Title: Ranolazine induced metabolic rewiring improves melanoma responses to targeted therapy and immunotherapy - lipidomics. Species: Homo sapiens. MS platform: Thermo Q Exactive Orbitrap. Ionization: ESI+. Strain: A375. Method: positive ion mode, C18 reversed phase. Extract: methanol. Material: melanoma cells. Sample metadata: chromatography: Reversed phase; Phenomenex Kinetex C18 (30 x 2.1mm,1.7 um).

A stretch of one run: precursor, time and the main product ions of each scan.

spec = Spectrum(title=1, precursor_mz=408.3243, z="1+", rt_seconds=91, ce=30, msms=[(86.0972,97),(112.9340,35),(125.0001,81),(240.8337,33),(294.8151,34),(408.3225,100)])

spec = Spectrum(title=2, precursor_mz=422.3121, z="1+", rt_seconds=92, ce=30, msms=[(59.0618,27),(71.0860,27),(92.1026,100),(180.9338,34),(285.2067,42),(299.2223,55)])

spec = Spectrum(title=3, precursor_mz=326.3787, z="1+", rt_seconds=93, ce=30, msms=[(92.1015,4),(116.1407,3),(133.1523,3),(177.1445,3),(184.8879,3),(232.1204,3),(326.3784,100)])

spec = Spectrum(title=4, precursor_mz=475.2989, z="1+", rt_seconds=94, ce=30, msms=[(54.9579,22),(59.0613,100),(92.1004,27),(92.1057,29),(363.1699,57)])

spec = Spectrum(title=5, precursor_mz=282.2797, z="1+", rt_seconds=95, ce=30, msms=[(57.0708,10),(60.0451,9),(67.0549,14),(83.0866,10),(92.1036,19),(220.2153,11),(240.0463,10),(282.2784,100)])

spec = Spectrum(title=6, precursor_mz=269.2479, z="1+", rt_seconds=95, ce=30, msms=[(60.9830,43),(69.0706,91),(81.0706,79),(89.9552,48),(97.0656,73),(109.1019,100),(123.0810,48),(137.1330,54),(269.2466,79)])

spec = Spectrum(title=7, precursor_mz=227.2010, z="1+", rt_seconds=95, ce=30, msms=[(64.8870,43),(69.0707,65),(77.8710,44),(84.0815,54),(95.0865,65),(109.1020,62),(121.1021,61),(123.0804,84),(194.0911,49),(227.2001,100)])

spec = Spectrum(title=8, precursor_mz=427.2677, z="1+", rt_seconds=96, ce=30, msms=[(59.0613,93),(77.9245,31),(97.0265,39),(112.1233,32),(156.0390,46),(168.9030,41),(169.0474,100),(268.8680,37),(305.7440,34)])

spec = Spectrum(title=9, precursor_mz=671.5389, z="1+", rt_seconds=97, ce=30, msms=[(53.9544,8),(59.0615,100),(92.1037,14),(92.9712,12),(107.0333,13),(415.8484,14),(442.8030,14)])

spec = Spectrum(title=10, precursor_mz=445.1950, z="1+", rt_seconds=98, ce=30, msms=[(55.9049,11),(59.0613,100),(78.9373,10),(92.1048,25),(99.1210,12),(142.9389,14),(142.9479,65),(165.8765,11),(313.3845,12),(386.8971,13)])

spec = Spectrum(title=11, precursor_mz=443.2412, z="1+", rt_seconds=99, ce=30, msms=[(59.0613,100),(88.0995,20),(92.1041,31),(257.7522,20),(285.7114,22),(335.2823,23)])

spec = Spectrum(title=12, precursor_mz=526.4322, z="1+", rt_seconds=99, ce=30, msms=[(89.0605,100),(92.1041,43),(102.0003,31),(117.0351,34),(341.3047,46)])

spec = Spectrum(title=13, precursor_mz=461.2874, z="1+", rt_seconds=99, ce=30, msms=[(59.0613,100),(77.0853,17),(92.1046,34),(97.8961,16),(344.2390,17),(362.2418,20)])

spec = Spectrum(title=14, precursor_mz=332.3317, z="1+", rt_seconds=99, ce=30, msms=[(51.5963,28),(52.6835,28),(83.8178,28),(85.5626,30),(91.0549,71),(157.7393,39),(182.0168,35),(332.3307,100)])

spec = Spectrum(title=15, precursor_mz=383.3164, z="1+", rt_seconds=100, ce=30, msms=[(81.0705,51),(83.0859,43),(92.1027,100),(109.1015,44),(139.0927,42),(175.9067,49),(179.9650,48),(244.1511,43),(310.7687,46),(354.3964,49)])

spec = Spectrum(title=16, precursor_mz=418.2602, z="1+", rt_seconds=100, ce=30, msms=[(52.9917,29),(59.0613,57),(63.9298,34),(82.0632,42),(135.0812,42),(191.1070,100),(209.1171,81),(303.0528,56)])

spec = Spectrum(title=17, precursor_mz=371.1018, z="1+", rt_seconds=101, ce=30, msms=[(59.0614,43),(73.0475,84),(91.0580,67),(92.1021,87),(95.0861,56),(101.0606,36),(109.1017,40),(147.0654,35),(285.0097,100),(313.7744,33)])

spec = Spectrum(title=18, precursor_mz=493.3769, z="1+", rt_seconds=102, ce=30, msms=[(59.0614,45),(92.1017,35),(135.1343,14),(184.0735,100)])

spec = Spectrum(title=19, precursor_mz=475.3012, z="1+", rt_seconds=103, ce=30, msms=[(59.0614,100),(88.1133,21),(92.1021,50),(161.1571,21),(169.8618,19),(415.7911,21)])

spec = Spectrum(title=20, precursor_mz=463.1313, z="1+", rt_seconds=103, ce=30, msms=[(57.9977,14),(59.0614,100),(183.0836,19),(299.0627,24),(313.1414,18)])

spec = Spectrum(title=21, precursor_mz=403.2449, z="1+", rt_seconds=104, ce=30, msms=[(59.0614,100),(66.0141,20),(92.1057,21),(181.8451,23),(227.7814,28),(247.8775,25),(280.8798,20),(294.3421,25)])

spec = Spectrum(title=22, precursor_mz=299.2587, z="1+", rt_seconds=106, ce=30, msms=[(57.0343,77),(57.0708,100),(81.0705,75),(95.0860,73),(176.8542,64),(199.2382,68),(299.2568,92)])

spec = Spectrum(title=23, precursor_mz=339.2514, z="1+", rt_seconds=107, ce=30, msms=[(92.1038,100),(117.9326,79),(237.0953,86),(256.1069,84),(335.1539,86)])

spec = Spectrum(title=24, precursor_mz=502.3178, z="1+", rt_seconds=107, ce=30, msms=[(59.0614,100),(88.1127,60),(92.1014,46),(163.2066,36),(165.8506,36),(224.9622,36),(231.8197,44),(298.1545,40)])

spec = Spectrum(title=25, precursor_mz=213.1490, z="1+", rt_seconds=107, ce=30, msms=[(71.0726,60),(81.0707,86),(84.9299,61),(86.0452,59),(88.0767,62),(92.1046,100),(109.1014,91),(122.0969,95),(166.1237,73),(201.9001,65)])

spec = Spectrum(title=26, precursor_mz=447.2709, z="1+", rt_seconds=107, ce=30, msms=[(59.0613,100),(236.9823,15),(253.7328,18),(435.9600,18)])

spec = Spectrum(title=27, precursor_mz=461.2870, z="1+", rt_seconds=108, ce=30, msms=[(59.0615,100),(62.0050,17),(128.9761,18),(236.1820,17),(284.1904,20),(297.2508,19),(313.3451,19),(364.0494,19)])

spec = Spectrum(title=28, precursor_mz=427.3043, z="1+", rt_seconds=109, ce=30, msms=[(59.0614,33),(122.0173,16),(169.0469,23),(227.9202,19),(324.3259,49),(407.3224,19),(427.3031,100)])

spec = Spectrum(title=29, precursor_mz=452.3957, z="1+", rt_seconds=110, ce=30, msms=[(73.9658,39),(89.0604,100),(133.0864,64),(141.8673,39),(189.8338,37),(280.3007,67),(282.9711,51),(398.9429,43),(406.2007,46)])

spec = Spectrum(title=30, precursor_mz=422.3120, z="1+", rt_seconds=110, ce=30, msms=[(53.9858,45),(57.0344,67),(59.0613,72),(67.0550,67),(69.0710,70),(81.0704,97),(92.1025,86),(95.0862,92),(109.1016,53),(313.2720,100)])

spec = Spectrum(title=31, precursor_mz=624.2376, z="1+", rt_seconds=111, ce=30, msms=[(50.9913,50),(92.1005,100),(163.9053,57),(239.0969,83)])

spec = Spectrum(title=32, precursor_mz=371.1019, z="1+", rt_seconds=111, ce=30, msms=[(59.0450,32),(59.0612,100),(73.0476,34),(91.0579,68),(163.1530,38),(268.2623,44),(282.9531,50),(282.9824,49),(285.0098,63)])

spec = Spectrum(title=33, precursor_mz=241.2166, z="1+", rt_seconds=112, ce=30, msms=[(84.9810,18),(92.1033,46),(95.0863,25),(98.9760,100),(116.9865,61),(158.0127,35)])

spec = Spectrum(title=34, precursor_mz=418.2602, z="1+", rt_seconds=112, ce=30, msms=[(59.0613,68),(88.1132,32),(92.1025,43),(135.0810,41),(176.8233,30),(191.1069,100),(279.9344,33),(293.9952,31)])

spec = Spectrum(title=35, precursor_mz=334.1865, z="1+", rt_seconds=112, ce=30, msms=[(89.0344,71),(113.9422,70),(194.1896,81),(282.9587,100)])

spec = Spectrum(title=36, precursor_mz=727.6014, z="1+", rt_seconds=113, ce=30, msms=[(59.0613,100),(92.1031,6)])

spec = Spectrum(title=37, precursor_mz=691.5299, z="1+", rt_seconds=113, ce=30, msms=[(51.9659,5),(59.0613,11),(75.9216,5),(78.0795,5),(92.1022,17),(131.0701,5),(385.2150,6),(542.6556,7),(633.5646,6),(691.5305,100)])

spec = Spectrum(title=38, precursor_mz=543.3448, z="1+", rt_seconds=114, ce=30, msms=[(59.0614,100),(87.1009,6),(92.1021,8),(94.8768,8),(350.1609,7),(502.5734,6),(515.9764,7)])

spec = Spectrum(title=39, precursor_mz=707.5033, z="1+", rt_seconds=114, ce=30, msms=[(59.0613,50),(92.1000,49),(92.1048,100),(103.8636,51),(160.0438,47),(250.9359,52),(332.2007,53)])

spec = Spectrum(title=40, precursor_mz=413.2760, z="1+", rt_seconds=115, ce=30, msms=[(59.0613,44),(65.0834,10),(92.1028,20),(101.0411,38),(157.0669,51),(163.8232,9),(175.0449,58),(175.0769,13),(301.8618,11),(353.2669,100)])

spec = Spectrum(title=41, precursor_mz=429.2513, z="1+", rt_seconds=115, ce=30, msms=[(59.0613,97),(92.1014,40),(102.9660,21),(251.0255,26),(254.7228,24),(313.2044,100),(340.6575,26),(368.0239,24)])

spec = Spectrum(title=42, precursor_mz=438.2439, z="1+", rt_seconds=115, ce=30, msms=[(59.0614,39),(73.0281,27),(89.0605,47),(92.1021,39),(107.9674,100),(210.8993,33),(266.2846,77),(282.9523,41)])

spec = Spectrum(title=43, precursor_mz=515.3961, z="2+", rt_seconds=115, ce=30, msms=[(92.1054,5),(112.0285,19),(213.3493,5),(223.0489,6),(231.1433,42),(313.2047,12),(350.2580,100),(350.7584,7),(387.2430,21),(569.8700,6)])

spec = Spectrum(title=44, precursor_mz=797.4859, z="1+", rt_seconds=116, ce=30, msms=[(67.0423,16),(92.1035,69),(236.2124,16),(467.2068,100),(539.4869,19)])

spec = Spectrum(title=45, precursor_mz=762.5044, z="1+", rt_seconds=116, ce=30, msms=[(92.1002,60),(92.1062,37),(176.0024,31),(176.9844,27),(225.1881,31),(310.3536,33),(313.2047,100),(331.2152,41),(432.2267,89),(440.5287,29)])

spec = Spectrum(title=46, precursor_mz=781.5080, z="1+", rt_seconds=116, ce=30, msms=[(59.0613,42),(213.0016,78),(451.2309,100),(752.0617,44)])

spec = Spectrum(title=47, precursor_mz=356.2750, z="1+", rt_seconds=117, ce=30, msms=[(59.9688,40),(65.9871,34),(92.1023,57),(100.0483,43),(356.2780,100)])

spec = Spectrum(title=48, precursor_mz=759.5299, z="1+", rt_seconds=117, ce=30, msms=[(92.1025,98),(105.1324,42),(128.1580,36),(313.2044,83),(429.2516,100),(696.9597,54)])

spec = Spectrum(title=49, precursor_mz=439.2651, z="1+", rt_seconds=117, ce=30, msms=[(59.0613,100),(100.8548,13),(109.9764,15),(224.7515,13)])

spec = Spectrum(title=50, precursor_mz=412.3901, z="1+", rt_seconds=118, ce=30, msms=[(59.0613,100),(66.9058,12),(70.9517,12),(76.0749,13),(92.0997,27),(92.1051,35),(139.9742,13),(341.2128,14),(360.2999,15)])

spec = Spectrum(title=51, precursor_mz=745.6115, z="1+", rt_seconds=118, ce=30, msms=[(59.0613,100),(75.0326,15),(92.1039,21),(233.0640,16),(272.7693,16),(434.8056,17)])

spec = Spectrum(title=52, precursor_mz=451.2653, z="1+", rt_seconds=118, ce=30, msms=[(59.0613,100),(62.9248,14),(92.1001,15),(92.1052,31),(385.4143,16)])

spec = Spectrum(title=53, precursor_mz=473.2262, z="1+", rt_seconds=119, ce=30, msms=[(59.0614,92),(67.9553,10),(142.9384,18),(142.9481,100),(150.0755,13),(172.0053,13),(175.0452,31),(209.9257,13),(312.6707,13),(405.1299,14)])

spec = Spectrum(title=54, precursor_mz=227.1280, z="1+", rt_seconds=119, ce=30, msms=[(69.0708,48),(81.0705,43),(84.0814,39),(92.1014,54),(92.1067,37),(95.0860,100),(109.1016,65),(121.1017,66),(123.0807,93),(189.9176,36)])

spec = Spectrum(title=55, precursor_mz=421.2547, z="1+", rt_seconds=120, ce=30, msms=[(59.0614,100),(87.0031,13),(92.1031,17),(98.0154,13),(127.9610,17),(192.1069,14),(206.8685,13)])

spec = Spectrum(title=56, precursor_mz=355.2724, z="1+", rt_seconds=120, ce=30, msms=[(59.0612,22),(81.9507,17),(92.1033,34),(103.0760,21),(109.1011,29),(174.8129,19),(198.8739,18),(258.7556,19),(267.8090,19),(355.2749,100)])

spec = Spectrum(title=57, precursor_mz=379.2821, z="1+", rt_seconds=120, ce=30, msms=[(50.0587,18),(59.0612,80),(92.1029,29),(298.0633,28),(379.2811,100)])

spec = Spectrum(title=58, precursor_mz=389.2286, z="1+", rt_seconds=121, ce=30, msms=[(50.1733,6),(59.0613,100),(67.0548,7),(78.4650,7),(90.3590,6),(99.7595,7),(102.4626,7),(193.6458,7),(256.4388,8)])

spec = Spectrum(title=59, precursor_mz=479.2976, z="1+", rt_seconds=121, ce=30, msms=[(59.0613,100),(69.0475,12),(100.9636,10),(180.0188,12),(190.9601,11),(302.9993,11),(437.6953,11),(458.3630,13)])

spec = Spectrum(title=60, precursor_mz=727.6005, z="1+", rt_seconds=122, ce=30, msms=[(59.0613,100)])

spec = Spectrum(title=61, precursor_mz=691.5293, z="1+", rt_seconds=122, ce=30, msms=[(59.0615,5),(333.8116,3),(379.2616,3),(453.3017,3),(536.8569,2),(691.5294,100)])

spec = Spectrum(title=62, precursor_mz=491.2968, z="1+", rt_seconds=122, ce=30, msms=[(50.0715,8),(59.0613,100),(90.0263,11),(92.1045,21),(124.0152,10),(236.2612,10),(475.7146,12)])

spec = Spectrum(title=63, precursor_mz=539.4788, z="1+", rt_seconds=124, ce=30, msms=[(59.0613,100),(74.0502,8),(207.8685,8),(327.7782,9)])

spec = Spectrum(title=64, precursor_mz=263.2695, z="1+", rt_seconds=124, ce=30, msms=[(86.0972,4),(132.1385,100),(146.1541,10)])

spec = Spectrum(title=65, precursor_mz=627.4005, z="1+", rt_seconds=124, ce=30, msms=[(59.0613,100),(92.1006,7),(92.1062,11),(291.2484,5),(344.7472,5),(405.7570,5),(444.8474,5)])

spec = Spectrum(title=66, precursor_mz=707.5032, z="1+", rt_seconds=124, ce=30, msms=[(59.0613,100),(74.9190,29),(89.0798,32),(92.1046,58),(124.8513,33)])

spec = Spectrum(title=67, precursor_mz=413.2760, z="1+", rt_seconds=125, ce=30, msms=[(59.0614,100),(82.9453,21),(90.0046,21),(92.1032,38),(101.0409,55),(146.1435,20),(157.0664,30),(175.0455,72),(343.8306,21),(353.2668,54)])

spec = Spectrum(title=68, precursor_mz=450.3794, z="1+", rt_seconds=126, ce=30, msms=[(57.0708,49),(67.0317,44),(88.1125,56),(92.0999,58),(92.1049,100),(137.0995,47),(283.2658,47),(341.3053,87)])

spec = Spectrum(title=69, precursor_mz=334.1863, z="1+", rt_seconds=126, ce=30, msms=[(55.8308,50),(65.7382,51),(81.6077,50),(87.8315,50),(92.1039,100),(113.0601,51),(156.2106,57),(210.7119,67),(252.4993,58),(322.7353,61)])

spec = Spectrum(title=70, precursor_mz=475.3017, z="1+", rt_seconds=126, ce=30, msms=[(59.0613,100),(92.1022,25),(235.2628,9),(255.7315,12),(328.9679,9),(416.9759,11)])

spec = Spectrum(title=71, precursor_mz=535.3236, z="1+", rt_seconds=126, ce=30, msms=[(57.9029,14),(59.0613,100),(220.2578,15),(444.7471,16)])

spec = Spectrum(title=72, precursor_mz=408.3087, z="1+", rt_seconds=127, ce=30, msms=[(59.0614,33),(81.0192,100),(160.1934,39),(250.1779,60)])

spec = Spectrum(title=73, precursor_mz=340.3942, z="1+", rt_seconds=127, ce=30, msms=[(61.0069,6),(72.9187,6),(75.0205,6),(92.1049,8),(137.1149,7),(237.2621,7),(238.0049,8),(257.2483,17),(285.7221,7),(340.3942,100)])

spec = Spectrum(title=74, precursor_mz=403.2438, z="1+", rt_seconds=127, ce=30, msms=[(57.0541,8),(59.0613,100),(92.1008,22),(92.1060,14),(144.8190,11),(321.0179,9),(385.7443,11)])

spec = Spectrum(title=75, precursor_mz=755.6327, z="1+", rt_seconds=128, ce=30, msms=[(59.0613,100),(92.1032,6),(634.4376,3)])

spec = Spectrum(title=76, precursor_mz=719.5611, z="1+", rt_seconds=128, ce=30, msms=[(57.0114,6),(59.0614,17),(139.9207,8),(166.8825,8),(377.7921,9),(516.4800,10),(656.1164,10),(719.5596,100)])

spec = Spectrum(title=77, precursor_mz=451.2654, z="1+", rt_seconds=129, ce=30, msms=[(59.0614,100),(92.1022,43),(93.8660,11),(112.9840,10),(142.9101,12)])

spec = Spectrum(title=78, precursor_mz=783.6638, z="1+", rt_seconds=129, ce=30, msms=[(59.0613,100),(92.1032,6)])

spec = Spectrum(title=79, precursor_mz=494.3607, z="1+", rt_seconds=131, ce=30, msms=[(59.0615,9),(92.1014,15),(125.1357,7),(155.0104,11),(322.3470,100),(340.3595,34),(476.3498,13)])

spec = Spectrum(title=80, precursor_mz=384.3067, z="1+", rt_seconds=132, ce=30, msms=[(92.1027,100),(287.2766,27),(302.9900,27),(303.1544,28),(384.3044,53)])

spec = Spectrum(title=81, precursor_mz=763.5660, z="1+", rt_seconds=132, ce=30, msms=[(58.0512,57),(71.0725,50),(92.1018,100),(92.1067,55),(132.9983,56),(155.1728,60),(214.0187,58),(466.1416,60),(546.5320,69)])

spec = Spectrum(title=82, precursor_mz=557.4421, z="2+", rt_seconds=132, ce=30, msms=[(92.1038,29),(99.4393,14),(136.5701,13),(206.1498,14),(245.1585,39),(255.1569,14),(341.2321,15),(378.2893,100),(537.5214,16),(627.4595,16)])

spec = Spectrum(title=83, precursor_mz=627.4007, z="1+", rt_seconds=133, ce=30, msms=[(59.0613,100),(144.0325,3),(180.8467,4),(218.9771,4),(239.1667,3)])

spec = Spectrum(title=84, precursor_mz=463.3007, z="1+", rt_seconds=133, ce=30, msms=[(59.0613,100),(104.9926,52),(381.2974,32),(435.2808,16)])

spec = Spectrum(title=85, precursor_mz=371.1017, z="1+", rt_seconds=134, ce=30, msms=[(59.0614,100),(73.0476,84),(91.0578,61),(92.1024,56),(101.0599,50),(101.8939,33),(129.0550,53),(268.2632,39),(285.0103,89),(355.9908,45)])

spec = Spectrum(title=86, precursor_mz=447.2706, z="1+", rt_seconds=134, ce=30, msms=[(59.0614,100),(92.1009,15),(92.1060,16),(164.8564,9)])

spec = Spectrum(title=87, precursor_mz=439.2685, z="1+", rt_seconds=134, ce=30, msms=[(59.0613,100),(80.9485,65),(92.1012,25),(92.1066,15),(106.9142,10),(188.8628,9),(190.0745,10),(191.1654,9)])

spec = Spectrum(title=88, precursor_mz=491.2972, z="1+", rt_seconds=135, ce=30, msms=[(59.0613,100),(92.1043,15),(159.1193,9),(185.1317,9),(318.7191,9),(392.3675,8),(408.8640,9)])

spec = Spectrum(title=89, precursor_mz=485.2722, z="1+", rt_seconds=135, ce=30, msms=[(59.0613,100),(74.9825,16),(92.1027,16),(96.8695,17),(177.8537,17),(264.7476,16),(295.3630,16)])

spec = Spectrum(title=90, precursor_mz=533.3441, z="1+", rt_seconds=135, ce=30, msms=[(59.0613,100),(76.6902,9),(77.0649,8),(110.5000,10),(112.5488,11),(142.3214,8),(161.7117,9),(169.1272,10),(190.6947,8),(244.6408,9)])

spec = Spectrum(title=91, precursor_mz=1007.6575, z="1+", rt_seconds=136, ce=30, msms=[(92.1002,71),(92.1051,100),(178.0157,58),(385.6873,58),(564.7212,64),(625.6699,61),(720.6196,72)])

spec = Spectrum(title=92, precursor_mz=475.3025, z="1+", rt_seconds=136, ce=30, msms=[(59.0613,100),(80.9428,6),(81.9816,6),(84.9906,8),(249.0648,6)])

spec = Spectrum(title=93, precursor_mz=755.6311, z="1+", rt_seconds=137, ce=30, msms=[(59.0614,100),(66.9984,8),(88.8871,9),(92.1042,25),(99.9893,9),(101.8860,10),(161.0154,11),(236.8541,10),(567.4731,11)])

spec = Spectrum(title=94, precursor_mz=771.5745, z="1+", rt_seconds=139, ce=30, msms=[(59.0614,18),(62.9544,6),(92.0053,7),(92.1009,15),(301.1416,23),(371.9297,9),(413.2662,100),(527.2000,9)])

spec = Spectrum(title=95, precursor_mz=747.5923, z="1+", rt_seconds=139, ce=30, msms=[(59.0613,10),(74.0753,6),(92.1018,5),(167.1378,5),(184.0727,8),(211.1642,5),(315.3340,5),(442.0931,6),(535.3142,5),(747.5929,100)])

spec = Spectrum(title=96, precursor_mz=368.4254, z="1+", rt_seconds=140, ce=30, msms=[(60.0816,2),(92.1045,8),(98.1324,1),(117.0306,2),(211.1608,2),(218.8823,2),(368.4256,100)])

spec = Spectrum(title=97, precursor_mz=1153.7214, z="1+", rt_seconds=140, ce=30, msms=[(236.2380,6),(252.2681,8),(256.2633,5),(264.2685,100),(274.0928,7),(282.2791,14),(372.8446,4),(502.4976,4),(520.5101,16),(544.9924,4)])

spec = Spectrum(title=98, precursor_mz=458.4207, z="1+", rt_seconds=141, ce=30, msms=[(55.7804,14),(59.0612,26),(69.6788,17),(82.5769,13),(88.1128,100),(111.6752,15),(120.5454,15),(131.2338,15),(139.2176,15),(170.2852,18)])

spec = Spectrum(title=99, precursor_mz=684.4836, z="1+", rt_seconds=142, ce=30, msms=[(88.1128,100)])

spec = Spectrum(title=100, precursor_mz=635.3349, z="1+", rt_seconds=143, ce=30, msms=[(59.0613,100),(238.2569,25),(427.3709,37),(473.5784,29),(635.3282,59)])
